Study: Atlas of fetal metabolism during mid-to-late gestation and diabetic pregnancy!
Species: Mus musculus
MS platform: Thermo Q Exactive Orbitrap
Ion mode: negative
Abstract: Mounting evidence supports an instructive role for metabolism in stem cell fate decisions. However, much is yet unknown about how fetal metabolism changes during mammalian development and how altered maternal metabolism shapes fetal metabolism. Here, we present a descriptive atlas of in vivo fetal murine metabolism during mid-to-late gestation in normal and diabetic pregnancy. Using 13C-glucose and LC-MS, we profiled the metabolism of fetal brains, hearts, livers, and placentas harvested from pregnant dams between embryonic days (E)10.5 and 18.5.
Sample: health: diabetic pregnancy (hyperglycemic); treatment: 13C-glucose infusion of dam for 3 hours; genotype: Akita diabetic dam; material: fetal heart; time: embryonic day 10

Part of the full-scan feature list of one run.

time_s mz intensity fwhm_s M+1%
503 252.9870 9.2e4 13 -
503 366.0416 7.8e4 17 -
503 207.0495 7.4e4 54 -
503 496.0853 6.5e4 13 -
503 280.1023 6.4e4 20 -
503 292.0612 6.4e4 16 -
503 158.9503 6.3e4 20 -
503 83.0122 5.2e4 29 -
503 192.9866 4.9e4 17 -
503 337.0399 4.4e4 17 -
503 154.0240 4.2e4 16 -
503 533.1334 3.7e4 17 -
503 236.0427 3.6e4 17 -
503 423.0889 3.4e4 13 -
503 224.0226 2.9e4 17 -
503 122.9658 2.9e4 26 -
503 551.1436 2.8e4 20 -
503 293.0113 2.3e4 16 -
503 365.0492 2.0e4 20 -
503 313.0027 1.9e4 23 -
506 383.0449 5.1e5 20 18
506 87.0071 4.0e5 33 -
506 291.0110 3.3e5 20 -
506 273.0005 3.1e5 17 -
506 191.0096 6.2e4 26 -
506 152.9788 5.2e4 20 -
506 190.9887 4.6e4 20 -
506 314.9565 4.5e4 13 -
506 159.0030 4.3e4 26 -
506 409.0411 3.9e4 17 -
506 147.0222 3.4e4 26 -
506 295.0656 3.2e4 23 -
506 213.0001 3.2e4 20 -
506 116.9578 3.1e4 61 -
506 187.0131 3.1e4 52 -
506 208.0449 2.5e4 29 -
506 250.0352 2.1e4 20 -
506 256.0216 2.0e4 13 -
506 342.1104 1.8e4 13 -
506 162.0179 1.4e4 29 -
509 119.0236 8.0e4 10 -
509 209.0074 7.3e4 42 -
509 292.0082 4.7e4 13 -
509 170.0555 4.6e4 23 -
509 229.0816 4.4e4 20 -
509 427.0513 4.3e4 13 -
509 337.0538 4.1e4 13 -
509 147.0081 4.1e4 29 -
509 405.0083 4.0e4 13 -
509 515.0525 3.9e4 13 -
509 355.0501 3.7e4 23 -
509 313.0427 3.5e4 13 -
509 112.9975 2.8e4 36 -
509 208.9951 2.2e4 13 -
509 121.0131 2.0e4 42 -
509 236.1723 1.8e4 23 -
509 141.0903 1.6e4 33 -
512 323.0269 4.7e5 20 23
512 302.5321 3.9e5 16 33
512 611.0878 3.1e5 16 -
512 192.0164 3.1e5 17 -
512 379.0265 2.7e5 16 -
512 232.0090 2.4e5 20 -
512 243.0861 1.5e5 20 -
512 258.0372 1.4e5 20 -
512 303.5353 9.8e4 16 -
512 628.0535 9.6e4 20 -
512 171.0395 9.3e4 20 -
512 305.5421 8.8e4 20 -
512 817.1067 7.4e4 13 -
512 326.0369 7.3e4 17 -
512 182.9558 7.2e4 23 -
512 98.0231 7.1e4 640 -
512 142.0127 6.7e4 17 -
512 178.0333 6.2e4 16 -
512 120.9791 5.8e4 17 -
512 421.1144 5.3e4 17 -
512 378.1071 5.2e4 16 -
512 189.0500 4.9e4 16 -
512 839.0880 4.5e4 13 -
512 130.0605 4.3e4 13 -
512 328.0439 4.1e4 13 -
512 176.0267 4.0e4 33 -
512 327.0403 3.9e4 17 -
512 166.0496 3.5e4 89 -
512 182.9963 3.3e4 39 -
512 387.0775 2.6e4 13 -
512 206.0452 2.6e4 23 -
512 169.0127 2.1e4 16 -
512 125.0227 2.1e4 33 -
512 134.9594 1.8e4 26 -
512 199.0961 1.8e4 33 -
516 163.0231 4.3e5 20 -
516 361.0161 3.9e5 16 20
516 133.0125 3.8e5 17 -
516 148.0315 3.3e5 36 -
516 171.9991 3.0e5 17 -
516 100.9839 2.2e5 92 -
516 364.0261 1.8e5 16 -
516 149.0349 1.6e5 17 -
516 73.0279 1.5e5 33 -
516 112.0387 1.5e5 26 -
516 382.0366 1.4e5 16 -
516 260.9922 1.2e5 17 -
516 613.1357 1.2e5 20 37
516 99.0071 1.1e5 36 -
516 304.0370 8.8e4 16 47
516 90.9697 8.2e4 74 -
516 120.0277 7.7e4 17 -
516 232.0239 6.0e4 17 -
516 253.0490 5.7e4 20 -
516 129.9914 5.2e4 17 -
516 616.1461 4.8e4 17 -
516 273.0370 4.7e4 17 -
516 117.0314 4.2e4 13 -
516 630.0595 3.8e4 13 -
516 150.0382 3.6e4 16 -
516 226.0343 3.1e4 16 -
516 115.0487 3.0e4 16 -
516 147.0344 3.0e4 26 -
516 156.9415 1.9e4 20 -
516 131.0244 1.9e4 20 -
519 122.0230 3.3e5 33 7
519 426.0202 2.7e5 20 11
519 243.0262 2.5e5 20 -
519 233.0765 1.8e5 20 -
519 190.0165 1.1e5 20 -
519 172.0234 6.1e4 42 -
519 184.9663 4.3e4 30 -
519 234.0030 1.5e4 26 -
522 193.0337 4.0e5 20 -
522 177.0389 3.2e5 16 -
522 398.1283 2.4e5 16 13
522 160.0234 1.6e5 16 -
522 351.0980 1.4e5 13 -
522 239.0332 1.2e5 13 -
522 157.0126 1.0e5 20 -
522 316.0328 8.3e4 23 -
522 195.0281 7.8e4 23 -
522 265.0552 3.4e4 13 -
522 221.0075 3.2e4 13 -
522 94.9914 2.7e4 39 -
522 206.0193 2.7e4 42 -
522 197.0075 2.6e4 16 -
522 197.0188 2.4e4 13 -
522 151.0383 2.3e4 49 -
526 307.0056 3.7e5 13 -
526 120.0186 2.3e5 20 -
526 123.0183 1.2e5 23 -
526 298.0223 1.2e5 23 -
526 260.0875 9.8e4 13 -
526 208.0235 7.1e4 13 -
526 182.8962 4.6e4 67 -
526 341.0029 2.8e4 20 -
529 288.9954 3.8e5 17 -
529 629.8932 3.0e5 13 -
529 167.0081 2.1e5 23 -
529 182.9547 8.9e4 100 -
529 168.0802 8.2e4 653 -
529 164.0083 6.9e4 10 -
532 531.9164 4.9e5 16 -
532 335.9639 3.7e5 16 -
532 433.9403 2.9e5 13 -
532 96.9628 2.8e5 29 -
532 258.9845 2.4e5 16 -
532 219.9766 1.2e5 16 -
532 252.0378 1.2e5 29 -
532 280.0341 6.9e4 29 -
532 210.0139 5.3e4 20 -
535 182.0079 5.2e5 39 -
535 96.9941 4.9e5 23 -
535 292.9740 4.9e5 23 -
535 176.9076 3.6e5 23 -
535 195.0195 3.5e5 16 -
535 138.0179 3.2e5 29 -
535 194.9649 3.0e5 23 -
535 194.9949 2.8e5 23 -
535 176.8718 2.1e5 13 -
535 194.9224 2.0e5 23 -
535 880.7805 1.6e5 29 -
535 333.0576 1.5e5 23 -
535 326.9870 1.4e5 19 -
535 293.0596 1.4e5 19 -
535 292.9834 1.2e5 33 -
535 78.9546 1.0e5 23 -
535 134.9416 9.5e4 19 -
535 279.9849 8.7e4 19 -
535 79.9644 8.7e4 16 -
535 176.9185 8.0e4 23 -
535 177.0001 7.4e4 20 -
535 152.9253 7.2e4 40 -
535 588.8547 6.4e4 23 -
535 274.1398 5.9e4 26 -
539 684.8273 4.9e5 29 -
539 97.9720 3.5e5 23 -
539 73.2305 2.7e5 19 -
539 78.9647 2.2e5 16 -
539 132.9445 2.2e5 23 -
539 229.0105 1.7e5 26 -
539 406.0322 1.4e5 20 -
539 78.9538 1.4e5 26 -
539 322.0429 1.3e5 19 -
539 490.8786 1.2e5 29 -
539 80.9616 1.2e5 23 -
539 78.9486 1.1e5 13 -
539 136.9604 9.3e4 40 -
539 420.0192 8.8e4 13 -
539 938.2814 7.7e4 29 -
539 184.9554 7.1e4 16 -
539 236.9014 6.9e4 26 -
539 978.7564 6.7e4 26 -
539 336.0698 6.5e4 29 -
539 194.7271 6.0e4 23 -
539 221.0292 5.6e4 36 -
539 78.9515 5.4e4 29 -
539 179.0083 5.1e4 26 -
539 241.2159 4.8e4 100 -
542 292.8672 5.0e5 23 -
542 194.9709 4.6e5 20 -
542 176.9259 4.3e5 23 -
542 176.9099 4.1e5 20 -
542 96.9758 4.0e5 16 -
542 176.9620 3.6e5 23 -
542 140.9156 3.6e5 20 -
542 96.9731 3.5e5 23 13
542 96.9603 3.1e5 19 -
542 782.8039 2.9e5 29 -
542 194.9192 2.8e5 20 -
542 194.9253 2.5e5 13 -
542 167.0003 2.4e5 20 -
542 220.8824 2.0e5 16 -
542 238.8927 1.9e5 20 -
542 176.9234 1.8e5 23 -
542 889.2934 1.5e5 23 -
542 78.9653 1.5e5 16 -
542 398.8841 1.4e5 33 -
542 273.0003 1.2e5 29 -
542 122.9051 1.2e5 26 -
542 176.9667 1.1e5 26 -
542 300.8487 1.0e5 16 -
542 182.9903 7.3e4 109 -
542 176.9468 6.9e4 13 -
542 176.9502 6.8e4 20 -
542 412.8681 6.7e4 80 -
542 232.8922 5.5e4 26 -
542 78.9670 4.7e4 16 -
545 96.9616 4.4e5 23 -
545 194.9834 4.0e5 20 -
545 96.9743 3.6e5 26 -
545 133.0503 3.3e5 159 -
545 308.0558 3.2e5 36 -
545 84.0075 2.4e5 368 -
545 840.3048 2.2e5 26 -
545 293.0537 2.0e5 16 -
545 78.9497 1.8e5 23 -
545 176.9962 1.6e5 20 -
545 194.8752 1.2e5 13 -
545 742.3287 1.2e5 23 -
545 105.0175 9.7e4 20 -
545 78.9761 9.4e4 23 -
545 318.8591 7.6e4 23 -
545 398.8247 5.3e4 19 -
545 91.0384 4.0e4 631 -
548 230.9896 5.3e5 20 -
548 179.0544 5.0e5 23 -
548 445.0508 4.0e5 16 -
548 118.9498 2.4e5 40 -
548 791.3172 1.5e5 29 -
548 232.9967 1.3e5 16 -
548 360.0077 9.1e4 23 -
548 189.0027 9.0e4 13 -
548 132.9949 8.8e4 13 -
548 133.0284 6.7e4 17 -
548 278.2475 5.1e4 104 -
548 91.0295 4.1e4 61 -
552 182.9952 2.6e5 39 -
552 116.0053 2.2e5 20 -
552 117.0086 1.9e5 20 -
552 231.9929 1.6e5 17 -
552 496.8604 1.3e5 36 -
552 71.0122 1.1e5 17 -
555 259.0210 4.2e5 26 -
555 356.9976 2.1e5 30 38
555 265.0413 2.0e5 23 -
555 262.0312 1.7e5 26 -
555 135.9433 1.5e5 46 -
555 260.0242 1.4e5 23 -
555 189.0501 1.3e5 17 -
555 262.9951 1.2e5 17 -
555 363.0177 9.8e4 26 -
555 236.9905 9.7e4 20 -
555 261.0280 8.4e4 20 -
555 454.9735 7.4e4 27 -
555 133.0303 6.8e4 14 -
555 82.0044 4.8e4 14 -
555 180.9505 4.6e4 77 -
555 495.8641 4.1e4 17 -
555 159.0646 3.7e4 30 -
555 232.9781 3.5e4 58 -
555 134.0455 3.2e4 163 -
555 85.0027 2.7e4 104 -
555 151.0378 2.7e4 57 -
555 182.9289 2.4e4 91 -
558 198.0028 2.8e5 24 -
558 269.9765 1.8e5 17 -
558 374.9455 9.1e4 24 -
558 804.7855 7.9e4 24 -
558 229.0701 7.6e4 20 -
558 276.9691 6.9e4 24 -
558 126.0179 6.3e4 20 -
558 624.7978 6.1e4 46 -
558 292.0417 6.1e4 17 -
558 902.7624 5.3e4 20 -
558 293.0450 4.8e4 17 -
558 146.0077 4.5e4 27 -
558 167.9921 3.8e4 14 -
558 806.7487 3.7e4 17 -
558 526.8248 3.4e4 54 -
558 74.0231 2.8e4 44 -
562 510.8569 4.7e5 50 -
562 266.9664 4.1e5 17 12
562 171.9991 2.7e5 17 -
562 289.0317 2.5e5 20 24
562 608.8335 2.5e5 34 -
562 131.0332 1.6e5 27 -
562 706.8098 1.4e5 27 -
562 504.0085 1.2e5 77 -
562 364.9425 1.2e5 17 -
562 387.0081 1.2e5 20 -
562 102.0365 5.6e4 542 -
562 406.0904 5.5e4 17 -
562 428.8552 5.3e4 37 -
562 367.9526 5.2e4 14 -
562 500.9429 4.4e4 23 -
562 157.0488 3.8e4 403 -
562 186.1119 3.6e4 519 -
562 124.0023 3.3e4 20 -
562 205.1582 3.1e4 495 -
562 182.9779 3.0e4 30 -
562 924.7423 2.8e4 23 -
562 155.0638 1.8e4 33 -
565 356.9530 2.7e5 17 -
565 258.9765 2.4e5 17 -
565 402.9663 1.9e5 23 -
565 314.0173 1.6e5 23 -
565 190.9500 1.4e5 17 -
565 601.9851 1.0e5 63 -
565 454.9293 9.7e4 20 -
565 377.0109 8.6e4 14 -
565 128.9836 8.6e4 17 -
565 80.9636 8.4e4 545 -
565 250.9618 8.3e4 20 -
565 289.1139 8.2e4 17 -
565 632.7781 7.0e4 37 -
565 288.9271 6.9e4 20 -
565 203.0181 6.3e4 23 -
565 552.9053 6.1e4 17 -
565 484.9844 5.2e4 17 -
565 171.0647 4.1e4 526 -
565 730.7547 3.5e4 40 -
565 200.0185 3.3e4 20 -
565 722.7774 2.9e4 27 -
565 184.9508 2.7e4 61 -
565 99.0069 2.3e4 58 -
565 180.0034 2.3e4 16 -
565 118.9025 2.2e4 237 -
565 411.9936 2.1e4 13 -
565 172.0963 2.1e4 159 -
565 233.0190 2.1e4 20 -
569 571.0647 3.9e5 20 26
569 568.0547 3.2e5 16 -
569 567.0512 2.9e5 20 -
569 569.0579 2.0e5 16 -
569 570.0613 1.8e5 16 -
569 361.0064 1.6e5 16 -
569 423.0202 1.1e5 16 -
569 415.0346 1.1e5 20 -
569 466.9972 1.1e5 17 -
569 282.0187 8.6e4 16 24
569 534.8013 7.1e4 54 -
569 574.0748 5.7e4 16 46
569 93.0329 5.5e4 529 -
569 414.8842 3.7e4 30 -
569 184.0000 3.5e4 16 -
569 190.0129 3.5e4 30 -
569 283.5238 3.2e4 13 -
569 312.9760 3.0e4 16 -
569 422.0240 2.9e4 13 -
569 379.0169 2.8e4 30 -
569 279.0133 2.8e4 20 -
569 182.9454 2.6e4 77 -
569 169.0126 2.5e4 13 -
569 121.0390 2.2e4 156 -
569 410.9522 2.0e4 13 -
569 254.2477 1.9e4 145 -
569 458.8504 1.7e4 33 -
569 744.7595 1.6e4 30 -
572 195.9905 5.0e5 20 -
572 280.9803 4.4e5 20 7
572 391.0248 2.4e5 17 12
